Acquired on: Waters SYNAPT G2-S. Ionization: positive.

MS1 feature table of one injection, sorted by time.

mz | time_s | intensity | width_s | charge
133.927 | 826 | 5.8e3 | 17 | -
142.987 | 826 | 1.0e3 | 20 | -
217.859 | 835 | 1.8e3 | 36 | -
219.930 | 835 | 1.2e3 | 16 | -
258.885 | 838 | 2.1e3 | 65 | -
275.887 | 843 | 2.1e3 | 40 | -
262.857 | 843 | 2.0e3 | 56 | -
173.869 | 843 | 9.1e2 | 48 | -
138.990 | 846 | 2.2e3 | 52 | -
234.862 | 846 | 1.4e3 | 43 | -
411.754 | 846 | 1.1e3 | 43 | -
237.938 | 851 | 1.0e3 | 33 | -
303.882 | 855 | 1.1e3 | 40 | -
209.944 | 855 | 1.0e3 | 36 | -
412.760 | 855 | 9.3e2 | 35 | -
192.930 | 866 | 9.6e2 | 56 | -
229.141 | 887 | 1.0e4 | 15 | -
